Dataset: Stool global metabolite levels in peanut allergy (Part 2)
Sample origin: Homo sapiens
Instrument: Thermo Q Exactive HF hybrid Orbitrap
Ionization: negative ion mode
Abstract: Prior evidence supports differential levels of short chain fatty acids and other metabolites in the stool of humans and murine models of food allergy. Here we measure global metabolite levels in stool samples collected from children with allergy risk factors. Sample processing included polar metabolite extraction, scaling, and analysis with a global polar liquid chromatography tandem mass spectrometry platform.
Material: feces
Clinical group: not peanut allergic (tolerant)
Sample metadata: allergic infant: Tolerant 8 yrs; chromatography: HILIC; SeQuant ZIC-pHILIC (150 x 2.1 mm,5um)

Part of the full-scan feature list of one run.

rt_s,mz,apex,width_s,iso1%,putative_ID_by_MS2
3,174.9854,3.5e5,7,-,
5,91.0026,1.3e6,8,-,
7,116.0707,2.2e6,9,2,
7,91.0389,1.4e6,4,-,
7,255.2329,7.2e5,13,10,
7,176.0712,6.3e5,4,9,
7,96.9687,6.0e5,8,-,
7,128.0346,4.9e5,5,-,
7,233.1042,4.7e5,7,8,
7,281.2485,4.3e5,9,15,
7,98.0238,4.2e5,16,-,
7,116.9277,3.4e5,4,-,
9,87.0441,2.8e6,13,3,
9,73.0284,1.9e6,15,2,
9,84.0081,1.8e6,9,1,
9,88.0394,1.8e6,11,1,
9,101.0598,1.8e6,12,2,
9,111.0190,1.4e6,13,2,
9,114.0551,9.0e5,9,3,
9,143.1070,7.6e5,18,5,
9,115.0755,5.9e5,17,3,
9,102.0551,5.2e5,9,-,
10,157.1227,7.2e5,24,4,
15,91.0210,2.7e6,161,-,
17,233.1657,3.4e5,67,12,
22,93.0335,5.0e5,151,-,
56,106.0401,5.8e5,55,2,
80,146.9651,5.8e5,139,-,
129,144.9746,6.6e5,138,-,
136,188.9389,4.5e5,131,2,
138,100.9846,1.1e6,149,-,
138,166.0537,5.4e5,139,3,
147,94.9795,1.6e6,158,-,
153,219.1752,1.2e6,176,-,C15H23O-
159,254.2251,1.1e6,14,31,
160,465.3046,1.2e7,11,25,
160,493.3356,4.2e5,11,-,
160,509.4573,3.8e5,18,45,
162,278.2253,1.1e6,13,39,
162,639.4959,3.6e5,13,32,
164,311.2954,2.5e6,14,20,
164,481.2991,1.4e6,14,34,
164,337.3110,9.0e5,14,-,
164,339.3266,6.1e5,13,27,
164,297.2797,4.3e5,18,25,
164,653.5125,3.9e5,13,41,
164,365.3423,3.4e5,15,22,
165,339.1997,5.0e6,16,21,
165,255.3083,2.0e6,11,17,
165,283.3519,1.5e6,10,15,
167,283.2642,2.0e8,18,20,
167,325.1842,1.2e7,16,14,C18H29O3S-
167,309.2798,2.6e6,16,19,
167,255.1608,2.3e6,11,23,
167,281.3366,7.1e5,16,25,
167,112.9846,6.1e5,9,-,
167,280.1246,4.5e5,12,-,
167,329.2695,4.3e5,18,-,
167,287.2303,3.7e5,12,-,
167,373.1693,3.7e5,18,-,
167,329.2482,3.3e5,13,-,
169,281.2488,1.2e8,16,19,
169,311.1687,2.6e7,15,11,
169,269.2487,1.2e7,16,14,
169,297.1529,7.5e6,13,13,
169,305.2486,3.1e6,16,15,
169,307.2640,1.5e6,16,22,
169,283.3489,1.4e6,15,22,
169,301.1296,8.9e5,18,-,
169,295.2642,8.9e5,18,-,
169,308.1372,6.7e5,15,31,
169,511.4724,4.2e5,9,19,
169,539.5046,4.2e5,11,20,
169,499.3099,4.1e5,15,-,
169,300.1213,3.4e5,15,47,
169,327.2903,3.3e5,16,-,
171,255.2330,3.4e8,16,18,
171,279.2332,2.6e7,16,14,
171,297.2435,1.8e7,16,14,
171,303.2328,1.7e6,16,19,
171,285.2435,1.6e6,16,20,
171,283.1773,1.5e6,11,19,
171,281.3328,8.4e5,18,21,
171,267.2331,7.9e5,15,-,
171,301.2381,6.7e5,16,-,
171,309.1270,4.2e5,25,-,
171,254.2681,3.9e5,16,-,
171,367.1580,3.5e5,13,-,
171,256.2036,3.3e5,18,-,
173,241.2173,3.5e7,16,11,
173,253.2175,4.1e6,16,11,
173,277.2174,1.1e6,13,8,
173,281.1620,8.4e5,13,18,
173,326.3065,6.0e5,14,-,
173,497.2941,4.3e5,11,-,
173,411.1849,4.0e5,11,-,
173,299.3516,3.7e5,16,-,
173,283.1377,3.6e5,9,-,
173,523.3105,3.5e5,15,-,
175,227.2015,6.6e7,14,14,
175,299.2592,5.7e7,14,15,
175,295.2277,1.5e6,14,20,
175,281.1641,9.8e5,16,15,
175,513.2893,9.6e5,18,42,
175,267.1514,5.5e5,13,33,
175,293.2122,4.3e5,16,-,
175,413.2003,3.7e5,18,-,
177,271.2280,7.4e6,14,13,
177,269.2123,1.6e6,13,19,
177,515.3050,1.3e6,16,29,
177,213.1857,1.1e6,13,8,
177,257.1756,1.0e6,13,-,
177,239.1200,9.9e5,14,32,
177,308.1191,9.3e5,14,40,
177,315.1269,7.9e5,18,38,
177,311.2228,7.7e5,16,17,
177,357.2799,6.9e5,19,30,
177,247.1358,6.8e5,16,35,
177,355.2642,5.7e5,18,26,
177,239.1652,4.9e5,21,-,
177,225.1855,4.3e5,13,-,
177,240.1730,4.2e5,14,-,
177,199.1186,3.9e5,12,-,
177,106.0400,3.7e5,9,-,
177,369.1739,3.5e5,13,-,
178,199.1700,4.1e7,12,10,
178,298.2750,8.0e5,16,-,
178,299.2014,7.4e5,12,22,
178,240.1276,6.6e5,14,28,
178,238.0771,6.2e5,12,-,
178,227.2625,5.0e5,14,-,
178,274.1409,4.5e5,14,-,
178,529.2835,4.2e5,14,29,
178,239.2016,3.7e5,13,-,
180,267.1331,1.6e6,16,22,
180,300.3527,5.8e5,18,-,
180,309.2072,3.3e5,10,-,
182,315.2540,2.6e6,14,14,
182,313.2385,1.8e6,14,-,
182,316.1348,8.6e5,16,44,
182,233.1199,7.0e5,14,-,
182,531.2996,4.3e5,13,39,
183,171.1385,3.7e6,12,8,
183,387.2542,1.6e6,13,25,
183,373.2747,1.2e6,15,27,
183,254.1255,9.7e5,15,23,
183,225.1041,6.7e5,12,24,
183,261.1782,4.9e5,22,-,
183,227.6214,4.5e5,14,-,
185,226.1121,3.0e6,13,21,
185,359.1897,7.4e5,13,20,
187,179.0908,2.1e6,15,18,
187,157.1229,7.7e5,14,-,
187,297.1132,5.1e5,15,23,
187,255.6347,4.7e5,22,21,
188,375.2907,4.2e6,17,17,
188,248.1293,6.5e5,12,21,
192,284.1543,9.5e6,15,28,
192,227.1220,3.8e6,12,7,
192,185.1114,3.0e6,11,5,
192,255.1334,2.4e6,17,-,
192,213.1042,1.8e6,12,17,
192,214.1447,1.3e6,11,9,
192,275.1491,1.2e6,20,27,
192,248.1705,3.8e5,28,32,
193,389.2703,1.8e7,16,22,
193,329.2336,3.6e6,14,11,
193,233.1019,2.4e6,18,18,
193,143.1072,9.0e5,12,5,
193,245.9358,8.0e5,14,-,
193,275.1310,7.5e5,21,34,
193,305.1182,4.7e5,17,19,
193,447.3117,4.2e5,21,28,
195,155.1072,6.1e5,10,15,
195,227.1286,3.5e5,10,-,
195,206.6119,3.2e5,16,31,
197,211.1450,1.5e6,13,10,
197,247.1627,7.0e5,24,27,
197,492.2789,3.5e5,16,39,
199,244.0650,4.7e6,11,7,
199,248.0928,1.6e6,9,11,
199,403.2701,1.5e6,11,21,
199,283.1462,6.9e5,35,-,
199,212.0963,5.6e5,14,22,
199,199.0883,5.1e5,16,23,
199,463.3066,3.2e5,30,-,
200,282.1387,5.0e5,23,32,
200,240.0747,3.8e5,20,-,
202,391.2859,4.6e7,15,25,
202,296.1637,1.6e7,13,32,
202,593.3351,6.5e6,15,28,
202,200.1289,5.7e6,9,6,
202,255.1238,1.3e6,11,11,
202,257.0819,1.1e6,13,14,
202,449.3273,7.4e5,16,31,
202,214.1083,4.9e5,9,-,
202,224.0616,4.4e5,13,22,
202,277.1557,3.7e5,13,-,
204,295.1559,9.5e6,11,24,
204,93.0335,4.7e5,19,-,
204,231.0515,3.7e5,13,-,
206,234.1098,3.6e7,15,25,
206,199.0761,1.5e7,13,11,
206,591.3192,3.3e6,11,30,
206,469.2264,1.4e6,15,23,
206,195.0772,1.0e6,10,-,
206,294.1481,6.6e5,11,45,
206,435.3121,4.6e5,15,34,
206,129.0914,3.8e5,11,-,
206,164.9775,3.5e5,11,-,
208,107.0492,1.3e7,13,3,
208,471.2422,4.5e6,11,20,
208,220.0977,4.3e6,7,11,C12H15NO3 [M-H]-
208,236.1152,2.7e6,11,24,
208,262.1226,2.1e6,9,23,
208,218.0855,1.6e6,7,-,
208,243.1710,1.0e6,11,15,
208,235.1812,7.2e5,6,27,
208,235.0504,6.3e5,11,27,
210,235.1173,9.7e7,11,26,
210,199.1449,1.5e6,8,-,
210,163.1047,7.4e5,11,18,
210,214.6095,6.8e5,11,27,
210,465.3223,6.2e5,22,-,
210,199.0971,5.5e5,11,-,
210,208.1282,3.9e5,12,-,
210,337.1772,3.7e5,10,-,
212,129.0548,1.0e8,10,4,
212,182.0454,2.3e7,10,3,
212,186.1131,7.7e6,8,4,C9H16NO3-
212,319.1663,3.9e6,8,12,C17H23N2O4-
212,163.0395,3.5e6,8,6,
212,405.2646,3.4e6,10,20,
212,285.1133,2.2e6,8,16,
212,317.1507,1.7e6,10,18,
212,343.2123,1.6e6,10,17,
212,345.2281,1.1e6,10,16,
212,198.0805,8.9e5,10,21,
212,327.2175,8.3e5,13,-,
212,273.1707,8.0e5,10,-,
212,304.1607,4.7e5,10,-,
212,220.1389,4.2e5,12,-,
212,290.1627,3.8e5,10,-,
212,269.1757,3.6e5,12,-,
212,241.1447,3.5e5,10,-,
214,112.9846,1.8e8,10,1,
214,407.2806,1.3e7,10,17,
214,263.1307,1.1e7,8,19,
214,243.1148,7.1e6,11,19,
214,227.1288,6.8e6,10,7,C12H19O4-
214,68.9946,5.7e6,8,-,
214,174.9855,3.4e6,10,-,
214,164.1125,3.0e6,8,10,
214,115.0755,2.0e6,8,-,
214,242.1067,1.7e6,12,29,
214,232.0592,1.1e6,10,-,
214,257.1303,8.5e5,8,29,
214,229.1555,8.4e5,10,-,
214,204.0694,8.1e5,9,-,
214,305.1505,6.8e5,10,17,
214,129.0276,6.2e5,8,-,
214,302.1452,5.5e5,8,46,
214,149.0604,5.5e5,8,-,
214,202.1282,5.1e5,10,-,
214,466.2923,5.0e5,8,-,
214,303.1528,5.0e5,8,36,
214,196.0936,4.9e5,8,-,
214,290.1359,4.7e5,8,-,
214,225.1129,4.4e5,8,-,
214,359.2072,4.2e5,10,26,
214,171.1021,4.0e5,10,-,
214,487.2372,3.5e5,24,-,
214,565.3229,3.5e5,8,-,
216,185.1291,2.0e6,11,-,
216,323.1612,1.9e6,11,16,C16H23N2O5-
216,206.0819,1.7e6,10,18,
216,112.9629,1.3e6,11,-,
218,193.0866,1.1e6,21,-,
218,331.1187,4.3e5,26,-,
220,146.0241,1.3e6,14,7,
221,144.0446,1.4e7,14,5,
221,116.0498,3.7e5,14,-,
223,172.0974,2.7e6,27,-,
223,131.0974,3.4e5,10,-,
225,132.0448,5.3e5,13,-,
227,127.0757,6.6e5,24,6,
229,131.0704,2.8e7,31,5,
229,165.0550,1.3e7,29,6,
229,172.1099,3.7e5,23,-,
230,121.0285,1.9e7,15,6,
230,227.0348,1.7e6,16,9,
230,321.1454,3.8e5,74,-,
231,150.0012,2.8e6,12,3,
231,101.0779,3.6e5,7,-,
234,101.0418,4.0e5,5,-,
237,165.9784,3.9e6,12,4,
237,173.0815,8.1e5,16,-,
238,91.0210,3.0e6,237,1,
238,101.0778,5.5e5,9,-,
241,101.0419,4.8e5,8,-,
243,101.0412,6.9e5,15,-,
243,319.0822,5.5e5,19,14,
243,73.0284,3.7e5,49,-,
246,115.0390,6.9e6,28,2,
246,101.0782,7.9e5,6,-,
246,101.0413,4.1e5,7,-,
247,93.0335,3.3e5,104,-,
249,101.0413,9.4e5,20,5,
253,101.0781,9.1e5,7,6,
253,101.0407,4.1e5,8,11,
256,91.0543,3.3e6,36,4,
257,101.0598,6.7e7,45,6,
257,135.0442,4.8e6,36,-,
257,180.0154,4.1e5,26,-,
271,149.0270,5.0e6,33,2,
271,101.0783,7.8e5,11,-,
271,158.0817,4.4e5,53,-,
272,106.0402,3.3e5,6,-,
273,75.0077,5.2e5,16,-,
276,188.0349,6.4e5,34,17,
277,190.0539,1.7e6,45,-,
277,101.0786,4.9e5,5,-,
277,114.9355,4.5e5,15,-,
278,315.1239,7.0e5,51,-,
281,117.0547,1.5e7,31,4,
281,100.9848,4.2e5,96,-,
286,198.0770,1.1e6,39,-,
286,201.1240,4.2e5,59,-,
294,119.0163,1.2e6,26,-,
294,149.0813,6.2e5,10,-,
294,87.0586,4.2e5,4,-,
294,87.0291,4.0e5,6,-,
295,285.1710,2.5e6,50,8,
295,125.0596,3.5e5,11,-,
298,125.0347,3.2e7,19,4,
299,87.0587,8.8e5,10,-,
302,195.0658,3.3e6,30,-,
304,87.0589,1.5e6,4,-,
304,144.0659,3.7e5,44,-,
305,193.9945,4.1e5,21,10,
306,125.0097,3.5e5,18,-,
307,87.0293,1.9e6,5,4,
307,106.0401,7.4e5,8,-,
309,112.9846,3.7e5,12,-,
310,87.0587,1.8e6,7,4,
310,87.0296,1.8e6,11,4,
312,87.0441,1.3e8,28,5,
312,193.0502,6.4e6,29,6,
312,147.0655,6.8e5,27,-,
312,138.0189,4.4e5,19,-,
315,112.9847,1.1e6,7,-,
316,87.0588,1.5e6,7,5,
317,87.0294,1.8e6,14,5,
319,87.0587,1.9e6,17,-,
321,165.0550,1.2e7,26,6,
321,184.0610,1.4e6,34,7,
324,433.1351,8.7e5,61,-,
324,303.0873,3.5e5,24,17,
324,172.1100,3.3e5,24,-,
326,87.0594,3.6e5,7,-,
330,122.0238,4.3e6,24,-,
330,190.0506,3.0e6,22,-,
330,87.0584,3.7e5,6,-,
336,204.0663,1.7e6,16,5,
336,238.0719,4.1e5,24,-,
336,173.0451,4.1e5,24,-,
338,362.0775,5.5e5,16,8,
338,84.0080,3.5e5,109,-,
338,274.0933,3.4e5,29,9,
340,179.0345,1.2e6,18,6,
341,110.9975,3.8e5,6,-,
343,166.0173,9.3e6,21,-,
343,195.0520,4.7e6,31,4,C7H7N4O3-
346,111.0397,5.8e5,6,5,
347,161.0449,4.2e6,23,-,
348,159.0294,7.8e5,19,-,
348,222.0769,4.0e5,23,15,
348,236.0562,3.9e5,19,13,
350,111.0190,6.3e7,16,5,
350,158.0454,6.6e5,21,5,
350,112.9847,3.4e5,54,-,
352,143.0456,4.5e5,16,6,
352,93.0335,3.7e5,53,-,
355,262.1297,1.8e6,30,7,C11H20NO6-
355,111.0407,3.8e5,15,-,
356,165.0411,3.9e6,16,2,
356,103.0391,4.1e5,20,-,
359,114.0676,9.1e5,33,-,
359,184.0611,6.1e5,23,-,
360,188.0349,1.0e6,36,-,
360,186.0768,7.1e5,25,-,
360,152.0347,6.9e5,23,-,
360,199.0609,5.2e5,22,-,
360,229.1443,4.3e5,36,11,
362,158.0817,8.4e5,25,6,
363,87.0077,1.9e6,21,1,
367,211.0721,5.7e5,26,-,
369,202.0718,2.7e6,23,-,
369,73.0171,5.3e5,6,-,
370,185.0675,6.7e6,18,3,
